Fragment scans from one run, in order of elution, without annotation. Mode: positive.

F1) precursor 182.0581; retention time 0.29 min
115.9314 34 / 119.0491 78 / 123.0412 160 / 136.0765 119 / 137.0500 56 / 141.9586 63 / 159.9653 238 / 165.0477 53 / 182.0573 999

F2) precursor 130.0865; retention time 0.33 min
84.0438 70 / 84.0770 187 / 96.0112 96 / 101.0214 42 / 130.0878 999

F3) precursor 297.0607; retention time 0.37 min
85.0208 125 / 105.0338 999 / 106.0490 83 / 123.0805 112 / 161.9625 87 / 190.9761 121 / 200.9812 79 / 201.0011 87 / 206.9552 50 / 209.0015 79 / 214.0600 125 / 231.0860 108 / 248.9897 121 / 260.9445 87 / 291.0175 117 / 295.2134 92 / 297.0644 104

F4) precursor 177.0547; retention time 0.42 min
89.0396 82 / 105.0321 42 / 111.0047 63 / 117.0328 130 / 124.8424 51 / 130.0536 149 / 130.9668 49 / 134.9387 63 / 136.0185 58 / 137.0164 54 / 137.0733 79 / 138.0186 51 / 138.0471 156 / 141.9588 75 / 141.9784 65 / 144.9961 58 / 145.0268 757 / 147.0339 58 / 147.9651 70 / 149.0616 228 / 152.0028 77 / 155.0201 61 / 156.0370 75 / 159.9888 65 / 160.0382 58 / 160.1009 44 / 169.0715 86 / 170.1133 44 / 173.9874 63 / 175.1153 86 / 177.0568 999

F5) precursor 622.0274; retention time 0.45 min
83.0473 45 / 129.0168 47 / 129.0555 47 / 145.0243 40 / 146.9717 36 / 149.0584 48 / 152.9730 36 / 164.9587 45 / 177.0530 74 / 186.9640 36 / 190.9753 38 / 193.9669 35 / 201.9731 45 / 208.9678 47 / 226.9952 38 / 229.9227 61 / 230.9245 52 / 243.9400 80 / 245.9347 45 / 247.9052 43 / 247.9379 47 / 252.9277 97 / 262.0513 42 / 267.9419 80 / 291.9413 55 / 292.9847 52 / 339.0557 52 / 393.9992 52 / 409.0725 140 / 410.0739 38 / 411.0818 62 / 416.0167 42 / 477.9718 69 / 540.0060 216 / 558.0203 62 / 622.0311 999

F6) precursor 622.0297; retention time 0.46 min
116.0159 37 / 121.0333 46 / 166.9550 37 / 170.9711 44 / 191.9633 49 / 192.9590 47 / 204.9794 55 / 212.9212 42 / 226.9590 64 / 233.0343 64 / 247.9335 46 / 248.9280 44 / 249.9920 62 / 252.9283 57 / 254.9187 91 / 270.9250 38 / 289.9476 110 / 307.9565 44 / 308.1838 66 / 349.9959 42 / 351.9588 42 / 387.0518 69 / 394.9886 49 / 409.0811 152 / 414.9725 64 / 427.0656 57 / 455.9728 53 / 491.0483 40 / 495.9907 40 / 520.0176 38 / 524.0671 42 / 527.3702 62 / 540.0281 157 / 541.0185 53 / 601.1678 40 / 622.0289 999

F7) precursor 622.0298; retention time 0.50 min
138.9664 40 / 146.9699 48 / 177.0533 83 / 178.0565 38 / 212.9085 76 / 228.9133 50 / 233.0293 56 / 234.0814 45 / 243.9417 70 / 245.9392 37 / 270.9300 40 / 274.9407 53 / 278.9995 48 / 285.9519 60 / 287.9502 35 / 290.9290 33 / 316.9428 48 / 334.9343 33 / 391.9798 43 / 394.9780 35 / 405.0491 61 / 409.0778 106 / 411.9756 46 / 414.9439 43 / 416.0984 37 / 416.9785 37 / 455.9919 63 / 456.1354 35 / 476.9875 41 / 478.0023 46 / 539.9706 46 / 540.0114 96 / 540.9930 37 / 558.0031 83 / 559.0178 48 / 622.0253 999

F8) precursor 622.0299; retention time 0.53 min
123.9952 39 / 135.1145 51 / 147.0529 46 / 159.0957 37 / 172.9817 35 / 225.9160 46 / 228.9073 29 / 229.9266 52 / 234.9409 54 / 243.9210 43 / 245.9092 31 / 245.9361 31 / 246.9262 60 / 247.9472 42 / 254.9237 31 / 266.9526 31 / 280.1009 34 / 287.9471 37 / 288.9283 35 / 329.9600 59 / 333.9541 31 / 335.0350 31 / 335.9819 31 / 337.0618 35 / 351.9574 39 / 370.0499 60 / 411.8605 68 / 413.9772 42 / 415.9821 37 / 455.9977 43 / 477.9981 34 / 514.8282 32 / 540.0059 102 / 558.0125 39 / 602.0356 51 / 622.0291 999

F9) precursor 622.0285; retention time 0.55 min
177.0683 49 / 184.9632 45 / 204.9750 49 / 212.9176 58 / 243.9327 54 / 244.9297 49 / 246.9289 49 / 267.9433 47 / 278.9124 51 / 288.9335 72 / 291.9491 56 / 292.9300 49 / 303.9600 56 / 309.9574 74 / 318.0392 49 / 332.9428 58 / 337.0422 47 / 338.9350 56 / 351.9700 51 / 352.9431 47 / 372.9432 67 / 373.9573 49 / 393.9616 206 / 398.0657 69 / 409.0760 145 / 413.9865 49 / 453.9925 58 / 469.9435 51 / 477.9864 92 / 528.9059 63 / 540.0010 51 / 552.0043 54 / 558.0288 94 / 578.8358 60 / 619.2495 47 / 622.0308 999

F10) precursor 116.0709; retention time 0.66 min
89.0389 100 / 116.0705 999

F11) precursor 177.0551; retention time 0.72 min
91.0578 75 / 105.0346 101 / 109.9316 67 / 113.9647 71 / 116.9972 67 / 120.0902 82 / 121.9690 97 / 128.0116 131 / 134.0166 82 / 134.0374 97 / 139.9376 101 / 145.0095 94 / 145.0299 441 / 146.0759 79 / 149.0557 67 / 157.0238 112 / 160.9162 52 / 164.9455 116 / 170.0137 138 / 170.0461 86 / 170.9124 56 / 174.1093 49 / 177.0563 999

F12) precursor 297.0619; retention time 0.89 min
105.0333 999 / 120.0798 108 / 123.0415 136 / 127.0386 127 / 145.9569 131 / 147.9706 94 / 193.0509 94 / 214.0358 84 / 231.9489 94 / 256.9562 127 / 261.0717 89 / 279.0473 122 / 281.0622 141 / 295.2263 103

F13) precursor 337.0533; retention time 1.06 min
83.0479 66 / 105.0342 123 / 121.0306 51 / 147.0375 59 / 153.1260 49 / 157.0141 53 / 162.0102 51 / 177.0462 53 / 178.0575 59 / 199.9906 49 / 203.1295 53 / 218.8681 51 / 246.1479 63 / 257.1149 57 / 267.0087 82 / 273.1158 59 / 292.9852 100 / 297.0624 68 / 304.1487 51 / 306.9358 55 / 307.0787 68 / 309.0294 65 / 311.0725 74 / 316.1566 49 / 320.0441 84 / 334.0481 160 / 337.0547 999

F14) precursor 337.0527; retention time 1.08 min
89.0648 25 / 105.0287 60 / 128.1485 26 / 147.0415 39 / 173.0873 37 / 177.0311 41 / 177.0531 73 / 179.8833 29 / 182.0791 26 / 187.0206 26 / 187.0952 35 / 188.0708 35 / 201.0378 24 / 221.0165 21 / 223.0331 33 / 231.0527 21 / 233.0422 42 / 235.9610 45 / 237.0602 22 / 249.0564 71 / 251.9945 24 / 253.0043 39 / 261.0464 37 / 286.0486 22 / 290.8700 25 / 291.1182 55 / 301.0142 35 / 303.1357 24 / 308.1026 34 / 308.1556 37 / 311.9078 41 / 319.0341 29 / 321.1436 47 / 331.0984 29 / 334.0457 43 / 337.0541 999

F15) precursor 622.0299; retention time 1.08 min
105.0338 91 / 150.0527 56 / 155.0365 45 / 167.0377 47 / 168.9796 40 / 190.9775 47 / 210.9149 51 / 210.9580 54 / 233.0445 44 / 239.0271 38 / 244.9269 42 / 248.9184 36 / 269.9373 80 / 287.9423 36 / 289.9852 45 / 297.0606 40 / 311.9377 44 / 329.9484 58 / 331.9509 44 / 340.1830 47 / 351.9660 72 / 352.9550 49 / 353.9947 42 / 375.0525 42 / 384.9392 47 / 393.9484 65 / 399.0850 34 / 400.8663 34 / 448.9519 40 / 455.9798 40 / 477.9935 121 / 540.0009 125 / 558.0194 36 / 558.0838 44 / 601.9976 44 / 622.0316 999

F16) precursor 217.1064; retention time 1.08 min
105.0329 196 / 116.9852 118 / 150.9873 52 / 153.0962 62 / 167.9884 75 / 196.0270 183 / 217.1041 999

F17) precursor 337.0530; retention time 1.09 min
105.0213 97 / 135.0426 102 / 162.9831 53 / 188.0644 102 / 191.0701 97 / 201.0025 102 / 215.0165 80 / 242.9013 57 / 299.0355 102 / 337.0558 999

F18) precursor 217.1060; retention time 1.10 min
95.0580 66 / 98.9723 72 / 105.0337 322 / 128.1070 69 / 130.0299 62 / 143.0021 79 / 158.9926 125 / 188.9901 59 / 199.1733 122 / 199.9702 95 / 217.1048 999

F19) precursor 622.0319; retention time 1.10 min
125.0085 118 / 159.1150 67 / 201.0107 61 / 218.9879 67 / 227.9176 79 / 241.9464 70 / 245.9354 70 / 246.9213 67 / 248.9758 70 / 265.9448 94 / 266.9295 79 / 270.9138 61 / 270.9428 70 / 272.9298 79 / 275.0845 67 / 287.9442 70 / 288.9358 48 / 290.9325 91 / 293.1195 48 / 311.9408 58 / 334.9258 70 / 349.9680 58 / 358.9012 58 / 362.9878 54 / 391.0507 82 / 413.9710 70 / 439.5043 70 / 456.9303 79 / 475.9842 154 / 500.9028 97 / 512.0068 73 / 539.9756 103 / 540.0037 91 / 558.0159 79 / 607.1194 51 / 622.0361 999

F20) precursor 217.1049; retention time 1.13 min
77.0362 54 / 107.0671 49 / 119.0474 59 / 131.0721 52 / 143.9515 57 / 157.9720 41 / 172.0995 80 / 177.0061 59 / 199.0714 67 / 217.1038 999

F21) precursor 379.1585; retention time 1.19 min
105.0349 76 / 129.0563 46 / 134.9931 72 / 149.0589 74 / 200.0839 79 / 217.1031 120 / 224.0103 46 / 230.1386 53 / 233.0374 42 / 237.0285 65 / 256.1104 79 / 290.9904 46 / 332.0533 51 / 337.0541 99 / 347.1220 35 / 369.0009 62 / 372.7575 32 / 377.0667 35 / 379.1558 999

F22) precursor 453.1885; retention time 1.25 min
89.9440 38 / 127.0397 43 / 132.0776 27 / 146.0609 37 / 147.0395 45 / 160.0779 269 / 160.9955 37 / 172.0877 40 / 177.0560 50 / 184.0755 46 / 188.0703 42 / 190.0348 42 / 202.0850 165 / 203.0858 46 / 205.1134 30 / 205.1306 50 / 218.9573 29 / 223.0360 34 / 231.0468 34 / 237.0154 43 / 245.0986 38 / 261.9854 50 / 271.9421 29 / 318.0740 46 / 319.0569 37 / 339.0035 27 / 363.2650 27 / 364.1047 32 / 385.0047 50 / 393.0153 37 / 407.0657 37 / 408.1338 48 / 409.1365 69 / 409.1982 29 / 410.1852 42 / 453.1909 999

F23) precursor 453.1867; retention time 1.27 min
95.0470 49 / 127.0390 42 / 134.0715 43 / 154.1237 33 / 160.0253 33 / 160.0768 390 / 161.0813 31 / 176.0795 56 / 177.0551 116 / 199.0930 37 / 202.0833 59 / 203.0815 34 / 205.1335 73 / 206.0933 68 / 214.0539 34 / 229.0443 43 / 250.9995 31 / 252.9966 31 / 267.0420 43 / 276.0911 37 / 282.9822 31 / 290.1396 49 / 293.0670 40 / 298.0820 34 / 314.9214 36 / 324.1262 34 / 328.0932 39 / 328.9878 31 / 346.1266 40 / 364.1498 65 / 409.1949 50 / 415.9969 37 / 436.0396 36 / 437.1692 33 / 451.2233 56 / 453.1883 999

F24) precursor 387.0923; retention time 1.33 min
117.0335 53 / 145.0302 284 / 149.0603 46 / 149.0895 31 / 176.9750 32 / 177.0543 999 / 178.0612 184 / 233.0868 28 / 237.9307 24 / 310.1252 24

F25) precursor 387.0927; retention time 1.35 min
117.0244 22 / 120.0456 25 / 133.0439 23 / 144.9961 22 / 145.0291 131 / 146.0318 40 / 147.9722 28 / 149.0594 60 / 150.0612 21 / 162.0518 22 / 165.0014 21 / 177.0549 999 / 178.0581 157 / 179.0585 31 / 207.0685 22 / 224.0968 21 / 231.1176 20 / 368.3111 21

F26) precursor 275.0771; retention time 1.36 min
83.0485 999 / 102.0906 176 / 105.0318 793 / 118.0633 145 / 130.0480 206 / 142.0643 145 / 144.1011 285 / 147.0674 182 / 160.9918 200 / 169.1042 139 / 171.0170 206 / 172.1034 369 / 177.0571 478 / 190.1097 527 / 196.0865 182 / 211.0729 170 / 215.0210 145 / 221.0457 157 / 230.0822 151 / 243.0560 236 / 258.1559 182 / 259.9857 163 / 261.1795 139 / 263.1333 139 / 272.0476 163 / 275.0770 279

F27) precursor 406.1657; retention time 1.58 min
76.0222 51 / 84.0425 116 / 102.0515 51 / 103.0245 61 / 114.0560 48 / 116.0175 97 / 144.0086 156 / 149.0578 99 / 156.0876 147 / 159.0685 48 / 162.0223 206 / 174.0932 136 / 176.0882 48 / 177.0562 999 / 179.0483 138 / 180.0479 90 / 199.0318 62 / 207.1391 83 / 216.9961 72 / 233.0239 160 / 233.0559 55 / 249.0639 51 / 254.0962 68 / 259.1127 863 / 260.1125 152 / 261.1132 51 / 277.1227 81 / 308.0915 59 / 313.1335 59 / 332.1469 50 / 336.1210 55 / 345.1486 64 / 359.1550 57 / 388.1437 50 / 404.1540 110 / 406.1689 562

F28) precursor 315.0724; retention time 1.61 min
102.0882 83 / 105.0326 999 / 106.0346 132 / 120.0355 39 / 123.0461 111 / 137.1311 37 / 140.9418 34 / 143.1164 49 / 153.1299 34 / 154.9551 46 / 165.0398 46 / 167.9639 47 / 177.0560 49 / 184.1633 22 / 210.0659 22 / 220.1807 22 / 241.1004 39 / 270.1274 27 / 274.0541 56 / 282.1085 46 / 297.0613 54 / 297.1931 24 / 298.0930 54

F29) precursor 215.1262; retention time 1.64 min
127.0383 56 / 174.9900 41 / 215.1248 999

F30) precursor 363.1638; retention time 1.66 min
85.0274 28 / 89.0576 22 / 105.0362 24 / 116.0731 65 / 120.0795 22 / 139.1102 16 / 145.0330 26 / 147.1216 16 / 167.0686 16 / 172.0794 23 / 177.0547 111 / 177.2293 17 / 178.0584 15 / 196.0682 15 / 199.1034 18 / 200.9456 15 / 205.1157 37 / 219.1519 60 / 230.9819 18 / 234.1122 25 / 244.9991 16 / 247.1439 89 / 248.1458 16 / 286.0427 21 / 305.1549 46 / 305.2049 20 / 326.2314 19 / 339.0277 17 / 342.0467 15 / 343.1242 25 / 346.2259 22 / 346.2601 51 / 355.0629 15 / 361.1445 70 / 361.1847 31 / 363.1621 999

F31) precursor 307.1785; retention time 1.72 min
97.0283 93 / 103.0427 149 / 105.0344 117 / 109.1264 75 / 118.0614 51 / 127.0358 229 / 132.9583 117 / 136.8990 65 / 144.9590 103 / 145.0249 290 / 149.0698 79 / 155.0691 103 / 159.1238 121 / 163.0359 107 / 174.1027 93 / 174.9647 89 / 177.0540 798 / 178.0576 135 / 208.9727 107 / 215.0802 126 / 226.9838 79 / 229.0510 126 / 230.0807 98 / 230.9923 112 / 232.0598 107 / 248.0775 98 / 248.1302 135 / 249.1301 75 / 257.0943 126 / 271.1331 145 / 289.0776 93 / 289.1141 98 / 307.1829 999

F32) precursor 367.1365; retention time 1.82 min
81.0333 133 / 95.0842 156 / 119.0819 114 / 126.9990 199 / 130.0508 99 / 132.0818 104 / 145.0520 85 / 147.0291 109 / 173.1287 133 / 175.0442 133 / 177.0325 85 / 177.0536 180 / 185.0813 114 / 190.0172 114 / 195.0639 109 / 205.1460 62 / 207.0547 246 / 213.1003 95 / 219.1230 118 / 244.9963 80 / 261.1074 62 / 263.1263 507 / 264.1388 109 / 265.1285 71 / 266.0028 137 / 266.0434 104 / 287.0972 99 / 295.1724 99 / 305.1392 76 / 309.1135 194 / 314.0664 66 / 341.0636 99 / 341.2008 99 / 348.2680 80 / 365.1282 118 / 367.1368 999

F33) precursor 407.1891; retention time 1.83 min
87.0548 58 / 121.0990 52 / 123.0463 46 / 127.0412 32 / 141.0909 60 / 160.1331 50 / 162.0541 112 / 177.0535 211 / 178.0573 98 / 183.0990 36 / 189.0278 42 / 199.0301 34 / 203.0521 32 / 209.1529 46 / 226.9855 52 / 227.0846 42 / 228.1044 42 / 233.0251 197 / 238.0750 34 / 242.0462 48 / 246.1201 48 / 259.1128 36 / 266.0920 48 / 269.0923 34 / 271.1251 60 / 282.1227 60 / 283.3001 46 / 331.0997 42 / 343.1953 64 / 349.1885 148 / 350.1890 42 / 355.1100 58 / 368.9795 36 / 386.1045 74 / 405.2161 38 / 407.1922 999

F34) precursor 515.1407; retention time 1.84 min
83.0528 108 / 85.0246 121 / 121.1050 108 / 136.0769 112 / 142.0721 137 / 145.0393 121 / 160.0054 129 / 164.0376 142 / 177.0528 466 / 184.0518 112 / 187.1373 117 / 191.0387 171 / 191.0609 146 / 207.0984 142 / 209.0461 108 / 216.1431 104 / 217.0510 999 / 218.0511 129 / 246.0515 112 / 247.0663 158 / 247.1357 146 / 269.0457 133 / 293.0665 820 / 305.0661 524 / 315.2037 137 / 317.1957 142 / 329.1367 117 / 348.1728 279 / 353.0834 549 / 354.0916 133 / 371.0918 108 / 409.1771 121 / 485.1490 108 / 513.1542 112 / 513.1860 175 / 513.2228 142

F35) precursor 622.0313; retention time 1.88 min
149.0242 145 / 247.9353 120 / 310.0422 135 / 313.0681 145 / 319.0854 115 / 325.0725 443 / 326.0672 112 / 337.0735 204 / 338.0784 265 / 351.0829 138 / 355.0846 306 / 356.0841 201 / 367.0808 265 / 368.0838 125 / 372.0977 120 / 377.1028 133 / 379.0766 257 / 381.0813 125 / 385.0934 296 / 395.1302 117 / 409.0862 341 / 421.0906 415 / 433.0952 209 / 439.0963 290 / 440.1060 107 / 451.0966 278 / 469.1147 227 / 487.1220 290 / 488.1687 112 / 505.1181 199 / 511.1204 204 / 539.9997 204 / 541.1316 150 / 559.1392 143 / 607.1655 624 / 622.0309 999

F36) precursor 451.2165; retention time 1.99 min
135.1167 42 / 144.0785 49 / 145.1029 35 / 149.0941 39 / 166.1019 41 / 175.0898 46 / 177.0502 25 / 178.0627 74 / 181.0862 30 / 190.0412 28 / 220.0587 56 / 228.0095 33 / 230.0960 39 / 247.1449 55 / 256.1607 33 / 273.1060 37 / 287.2246 60 / 290.1885 37 / 301.9560 30 / 307.1222 49 / 309.0970 51 / 318.0150 70 / 329.0573 35 / 353.0648 37 / 354.0751 26 / 365.0783 28 / 371.0230 33 / 383.0782 69 / 393.2099 109 / 394.7139 21 / 396.0752 30 / 415.1350 35 / 417.2368 25 / 431.0860 30 / 451.2146 999

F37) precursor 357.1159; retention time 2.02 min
105.0339 130 / 109.0995 130 / 123.0044 109 / 125.0201 88 / 133.0977 71 / 153.0730 96 / 163.0401 138 / 163.0798 100 / 177.0509 146 / 185.0330 150 / 185.1134 79 / 197.1215 163 / 199.1207 92 / 201.1181 109 / 213.0276 92 / 219.0186 84 / 230.9909 100 / 243.0990 46 / 249.1649 71 / 267.0637 84 / 311.1115 138 / 313.1410 100 / 316.0020 105 / 321.3534 105 / 326.1012 71 / 355.1750 92 / 357.1183 999

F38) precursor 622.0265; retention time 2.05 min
173.9620 58 / 176.9579 53 / 177.0542 86 / 225.9360 51 / 229.9223 104 / 231.0512 69 / 231.0679 53 / 247.9268 66 / 248.8946 58 / 267.9388 106 / 269.0817 73 / 274.9439 51 / 285.9444 58 / 286.0475 62 / 299.0538 66 / 309.9482 55 / 313.0653 137 / 320.1471 69 / 329.0599 51 / 331.9516 124 / 337.1134 97 / 341.1327 64 / 343.0727 135 / 365.1223 64 / 391.1373 82 / 393.0874 53 / 445.1248 109 / 445.5078 58 / 463.1295 89 / 494.1834 58 / 507.1989 53 / 531.7867 73 / 540.0024 100 / 558.0201 109 / 610.6465 60 / 622.0252 999

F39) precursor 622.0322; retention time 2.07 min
88.0400 77 / 107.0859 65 / 127.0378 102 / 146.0542 68 / 177.0627 91 / 182.9623 68 / 246.9218 114 / 252.9319 71 / 263.1314 74 / 267.1179 88 / 287.0542 71 / 287.9435 71 / 288.9197 71 / 300.1241 68 / 308.9402 77 / 312.9402 74 / 313.0690 117 / 314.3622 71 / 319.0637 77 / 325.0707 128 / 342.1650 68 / 343.0792 213 / 367.0801 228 / 385.0884 165 / 393.9690 97 / 397.0850 88 / 409.0908 142 / 411.9798 100 / 463.1257 154 / 477.9904 80 / 479.1748 68 / 515.0681 74 / 540.0282 122 / 619.1718 77 / 620.3318 91 / 622.0311 999

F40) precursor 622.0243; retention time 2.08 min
97.0273 446 / 141.0695 461 / 147.0409 554 / 163.1037 492 / 177.0558 415 / 185.0933 338 / 191.9676 354 / 228.9065 354 / 229.9193 461 / 231.0819 338 / 246.9235 369 / 270.9359 354 / 283.1497 400 / 286.9309 430 / 287.9829 538 / 295.0659 354 / 301.1169 384 / 313.0674 661 / 319.8758 415 / 329.9492 354 / 334.0861 369 / 338.0774 538 / 343.0810 661 / 374.9478 354 / 379.0843 354 / 409.0665 354 / 414.0676 400 / 427.1105 384 / 428.0836 354 / 455.1459 461 / 459.1267 446 / 463.1350 415 / 477.9844 476 / 539.9700 369 / 540.0059 999 / 608.2632 507

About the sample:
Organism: Citrus sinensis
Mass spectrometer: maXis 4G
Study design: Leaf metabolomics of Valencia orange and Citron plants in relation to huanglongbing (HLB, citrus greening) infection. Healthy, symptomatic and asymptomatic infected leaves are compared in ethanol extracts.
Material: leaf
Extract: ethanol
Strain: Valencia orange
Dataset: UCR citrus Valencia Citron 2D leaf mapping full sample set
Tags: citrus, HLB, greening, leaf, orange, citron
